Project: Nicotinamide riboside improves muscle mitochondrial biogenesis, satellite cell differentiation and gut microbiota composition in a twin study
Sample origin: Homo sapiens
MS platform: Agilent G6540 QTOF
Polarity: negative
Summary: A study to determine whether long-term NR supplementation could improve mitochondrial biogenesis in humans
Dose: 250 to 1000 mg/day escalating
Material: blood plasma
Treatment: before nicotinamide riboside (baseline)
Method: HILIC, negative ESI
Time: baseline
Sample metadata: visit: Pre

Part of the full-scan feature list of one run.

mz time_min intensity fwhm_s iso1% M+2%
356.994 10.61 9.9e2 14 - -
578.999 10.61 8.1e2 28 - -
396.994 10.62 9.0e2 8 - -
386.989 10.62 8.4e2 4 - -
338.994 10.62 8.3e2 11 - -
268.986 10.63 9.2e2 16 - -
537.000 10.64 9.7e2 19 - -
454.996 10.64 9.1e2 19 - -
344.988 10.64 9.1e2 9 - -
374.993 10.65 1.1e3 9 - -
376.992 10.65 1.1e3 6 - -
340.992 10.65 9.6e2 7 - -
614.994 10.65 8.5e2 18 - -
230.987 10.66 9.3e2 25 - -
94.996 10.66 8.4e2 3 - -
448.994 10.66 8.3e2 19 - -
252.993 10.66 8.3e2 9 - -
444.988 10.66 8.2e2 15 - -
408.990 10.67 9.6e2 10 - -
400.993 10.67 8.4e2 6 - -
332.998 10.68 9.1e2 12 - -
490.997 10.68 8.1e2 19 - -
417.000 10.70 8.3e2 14 - -
322.989 10.71 8.4e2 6 - -
357.000 10.72 1.1e3 6 - -
392.987 10.72 8.0e2 4 - -
368.993 10.74 9.1e2 4 - -
402.999 10.75 8.9e2 4 - -
645.006 10.75 8.3e2 6 - -
432.992 10.76 8.7e2 5 - -
603.001 10.78 8.1e2 10 - -
376.988 10.80 1.0e3 12 - -
424.990 10.81 8.5e2 25 - -
352.989 10.81 8.2e2 18 - -
394.987 10.82 1.0e3 7 - -
738.999 10.82 8.6e2 12 - -
328.989 10.82 8.6e2 15 - -
322.999 10.83 8.7e2 6 - -
410.993 10.84 1.0e3 12 - -
684.994 10.84 9.2e2 3 - -
556.999 10.84 9.0e2 9 - -
368.988 10.84 8.7e2 7 - -
687.001 10.84 8.5e2 17 - -
306.999 10.85 9.8e2 12 - -
408.994 10.86 1.1e3 11 - -
658.996 10.86 8.2e2 10 - -
366.998 10.86 8.2e2 20 - -
532.999 10.87 1.0e3 12 - -
392.993 10.87 9.3e2 6 - -
346.995 10.87 8.8e2 30 - -
332.998 10.87 8.8e2 6 - -
314.993 10.87 8.7e2 8 - -
455.002 10.87 8.6e2 6 - -
414.996 10.88 8.4e2 12 - -
506.994 10.89 1.0e3 15 - -
717.002 10.89 9.8e2 9 - -
603.005 10.89 8.3e2 6 - -
226.991 10.90 1.2e3 6 - -
604.999 10.90 1.1e3 13 - -
490.993 10.90 1.0e3 10 - -
548.998 10.90 9.8e2 31 - -
587.000 10.90 9.4e2 8 - -
380.999 10.90 9.3e2 9 - -
644.998 10.91 1.1e3 9 - -
240.989 10.91 9.7e2 7 - -
651.008 10.91 9.1e2 12 - -
704.998 10.91 8.8e2 13 - -
318.985 10.92 1.2e3 15 - -
492.993 10.92 1.2e3 9 - -
400.994 10.92 1.1e3 9 - -
871.004 10.92 1.0e3 12 - -
610.997 10.92 9.2e2 12 - -
758.996 10.92 9.0e2 14 - -
228.994 10.92 8.9e2 7 - -
843.006 10.92 8.9e2 36 - -
654.995 10.92 8.7e2 9 - -
607.001 10.92 8.5e2 23 - -
250.991 10.92 8.4e2 9 - -
761.012 10.92 8.0e2 3 - -
410.988 10.93 1.1e3 8 - -
685.005 10.93 1.0e3 16 - -
480.995 10.93 1.0e3 21 - -
462.992 10.93 9.5e2 4 - -
428.996 10.93 8.1e2 21 - -
502.994 10.94 1.2e3 10 - -
324.992 10.94 1.0e3 26 - -
474.999 10.94 9.1e2 10 - -
721.007 10.94 8.5e2 13 - -
764.999 10.94 8.1e2 5 - -
310.995 10.94 8.1e2 10 - -
386.994 10.95 1.2e3 9 - -
717.014 10.95 8.6e2 7 - -
330.992 10.95 8.4e2 6 - -
622.998 10.96 1.3e3 7 - -
314.990 10.96 1.3e3 15 - -
470.997 10.96 1.2e3 21 - -
392.996 10.96 1.1e3 4 - -
672.996 10.96 1.1e3 10 - -
444.991 10.96 1.1e3 12 - -
583.000 10.96 9.7e2 51 - -
